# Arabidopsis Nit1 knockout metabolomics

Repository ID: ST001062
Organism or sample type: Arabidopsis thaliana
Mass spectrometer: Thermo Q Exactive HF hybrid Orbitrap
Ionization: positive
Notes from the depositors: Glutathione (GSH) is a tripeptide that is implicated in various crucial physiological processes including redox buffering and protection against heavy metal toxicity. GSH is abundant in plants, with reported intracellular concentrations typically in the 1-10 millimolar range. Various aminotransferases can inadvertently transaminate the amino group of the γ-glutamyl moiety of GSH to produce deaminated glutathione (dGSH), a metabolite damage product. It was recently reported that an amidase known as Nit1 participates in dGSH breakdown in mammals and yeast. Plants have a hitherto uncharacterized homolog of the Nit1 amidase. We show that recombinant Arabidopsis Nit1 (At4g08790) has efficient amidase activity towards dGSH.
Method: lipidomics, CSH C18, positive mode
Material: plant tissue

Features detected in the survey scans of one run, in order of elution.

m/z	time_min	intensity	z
963.6035	4.66	2.7e6	1
198.6468	4.66	2.0e6	-
198.8917	4.66	1.6e6	-
777.5536	4.66	1.5e6	-
198.8975	4.66	1.0e6	-
821.5897	4.67	2.0e6	-
217.0890	4.67	1.1e6	-
137.3696	4.67	4.8e5	-
743.4852	4.68	1.3e6	-
214.1010	4.68	9.1e5	-
815.5073	4.68	8.5e5	-
156.1133	4.68	7.3e5	-
179.1433	4.68	3.6e5	-
718.5387	4.69	2.9e6	1
601.5199	4.69	1.4e6	1
187.0618	4.69	7.6e5	-
179.1387	4.69	5.9e5	-
186.1354	4.69	4.1e5	-
324.2173	4.69	2.2e6	1
790.5603	4.69	1.8e6	1
780.5547	4.69	1.5e6	-
436.3425	4.69	5.3e5	-
301.1413	4.69	4.6e5	-
919.5591	4.70	1.6e6	1
681.4726	4.70	1.5e6	1
726.5314	4.70	1.0e6	1
769.5814	4.70	1.0e6	-
736.4906	4.71	2.4e6	1
874.6404	4.71	1.2e6	1
864.6200	4.71	4.7e5	-
209.0811	4.71	3.8e5	-
573.4878	4.72	4.0e6	1
178.6286	4.72	3.9e6	-
178.8743	4.72	2.6e6	-
178.8793	4.72	1.6e6	-
202.1428	4.72	1.0e6	-
714.1555	4.72	6.5e5	-
179.1251	4.72	6.0e5	-
202.1487	4.72	5.9e5	-
801.6124	4.72	5.7e5	-
202.3939	4.72	4.8e5	-
179.1297	4.72	3.5e5	-
768.5577	4.73	1.3e6	1
185.1274	4.74	3.2e6	2
185.3782	4.74	1.5e6	-
741.4640	4.74	6.3e5	-
984.6632	4.75	4.3e6	1
185.1328	4.75	2.1e6	-
599.5032	4.75	1.8e6	1
185.3835	4.75	9.7e5	-
886.6176	4.75	5.9e5	-
706.5380	4.75	5.8e5	-
754.5386	4.76	2.4e6	1
860.6030	4.76	8.4e5	-
740.8955	4.76	3.9e5	-
359.3161	4.76	3.7e5	-
577.5194	4.77	4.0e6	1
854.5760	4.77	2.6e6	1
837.5495	4.77	1.3e6	1
907.5593	4.77	1.2e6	1
445.3683	4.77	4.1e5	-
641.5146	4.78	2.2e6	1
989.6177	4.78	1.5e6	1
704.5227	4.78	1.4e6	1
219.0477	4.78	7.1e5	-
848.6255	4.78	6.1e5	1
886.5569	4.78	4.9e5	-
841.5237	4.78	4.7e5	-
392.7783	4.78	4.1e6	2
141.0006	4.78	3.7e6	-
156.1133	4.78	8.2e5	-
851.5995	4.78	5.4e5	-
160.0230	4.78	4.8e5	-
832.5482	4.78	3.8e5	1
917.5420	4.78	3.8e5	1
903.5643	4.79	3.2e6	1
923.5161	4.79	1.5e6	1
760.5943	4.79	1.1e6	1
601.4257	4.79	5.0e5	1
778.5612	4.79	5.0e5	1
589.5198	4.79	4.9e5	1
188.0551	4.79	4.7e5	-
236.1679	4.80	1.6e6	-
799.5336	4.80	9.9e5	1
909.5377	4.80	9.2e5	1
937.5821	4.80	9.1e5	1
395.3677	4.80	6.8e5	1
963.6222	4.80	6.7e5	1
769.4878	4.81	9.9e5	1
784.4892	4.81	6.7e5	1
797.5190	4.81	6.2e5	1
787.5339	4.81	3.4e6	1
700.5737	4.81	2.5e6	-
722.5557	4.81	1.6e6	1
366.2644	4.81	1.3e6	1
773.5181	4.81	1.1e6	1
478.3899	4.81	5.9e5	1
567.4210	4.81	5.8e5	1
748.5501	4.81	5.4e5	1
258.0980	4.81	5.1e5	-
660.4433	4.81	4.2e5	-
187.0577	4.82	4.9e5	-
301.1412	4.83	1.6e6	1
927.4894	4.83	5.7e5	1
413.2668	4.83	4.9e5	1
724.4899	4.83	4.5e5	1
324.2173	4.84	4.2e6	1
411.3626	4.84	1.4e6	1
749.5181	4.84	1.1e6	1
701.5768	4.84	1.1e6	1
864.5887	4.84	1.0e6	1
921.5711	4.84	5.5e5	-
965.5629	4.84	4.7e5	-
187.0619	4.84	7.9e5	-
214.0741	4.84	5.4e5	-
259.1478	4.84	3.9e5	-
883.5385	4.85	1.8e6	1
744.5626	4.85	1.6e6	1
747.6087	4.85	1.4e6	1
300.1449	4.85	9.2e5	-
767.4837	4.85	6.6e5	1
949.5696	4.85	4.2e5	-
800.6561	4.85	3.9e5	-
977.5641	4.85	3.9e5	1
641.2619	4.85	3.6e5	-
810.5643	4.85	3.5e5	1
908.6322	4.86	1.1e6	1
429.3733	4.86	6.2e5	-
192.6391	4.86	4.9e5	-
816.6511	4.86	4.5e5	-
691.5113	4.86	4.1e5	-
613.2664	4.87	1.9e6	1
891.5641	4.87	1.8e6	1
919.5593	4.87	1.5e6	1
792.5577	4.87	1.2e6	-
913.5879	4.87	9.6e5	1
281.1654	4.87	6.4e5	-
416.3653	4.87	4.4e5	-
583.4156	4.87	3.8e5	-
966.6060	4.87	3.8e5	-
554.5151	4.88	4.1e6	1
604.4947	4.88	2.7e6	1
850.5972	4.88	2.1e6	1
436.3425	4.88	1.0e6	1
869.5434	4.88	7.6e5	1
425.8019	4.88	7.4e5	2
350.2546	4.88	5.7e5	-
183.1353	4.88	5.4e5	-
799.5959	4.88	5.2e5	-
242.1209	4.88	5.1e5	-
923.5183	4.88	4.7e5	-
209.0811	4.88	4.2e5	-
191.0706	4.88	4.1e5	-
965.6035	4.88	3.9e5	-
632.5262	4.88	3.9e5	-
576.4977	4.88	3.8e5	-
818.5684	4.88	3.6e5	1
974.6775	4.88	3.6e5	1
183.1405	4.88	3.6e5	-
214.1056	4.88	4.6e5	-
228.1052	4.89	4.4e5	-
603.5354	4.90	4.1e6	1
880.5923	4.90	3.0e6	1
863.5659	4.90	1.5e6	1
967.5744	4.90	5.8e5	1
765.6187	4.90	4.4e5	-
247.1668	4.90	4.4e5	-
171.1493	4.90	4.1e5	-
793.4982	4.90	3.8e5	1
144.1749	4.90	3.7e5	-
214.0804	4.91	1.4e6	-
786.5739	4.91	1.1e6	1
216.0952	4.91	8.5e5	-
901.5495	4.91	6.0e5	1
200.0740	4.91	5.8e5	-
233.1124	4.91	4.9e5	-
214.0709	4.91	3.9e5	-
784.5489	4.91	3.8e5	-
951.5862	4.91	2.0e6	1
214.0777	4.91	1.2e6	-
404.7784	4.91	8.9e5	2
793.5648	4.91	7.4e5	-
236.0742	4.91	7.1e5	-
445.3680	4.91	4.1e5	-
808.5940	4.92	4.3e6	1
808.5498	4.92	9.2e5	-
836.6372	4.92	9.0e5	1
885.5505	4.92	8.3e5	1
159.0305	4.92	7.1e5	-
629.5148	4.92	6.0e5	-
144.3808	4.92	5.4e5	-
191.6420	4.92	5.2e5	-
550.4173	4.92	4.7e5	-
467.2779	4.92	4.0e5	-
863.5116	4.93	1.1e6	-
904.5680	4.93	1.0e6	-
144.3772	4.93	8.9e5	-
191.6364	4.93	8.3e5	-
551.4248	4.93	4.7e5	-
144.6281	4.93	3.5e5	-
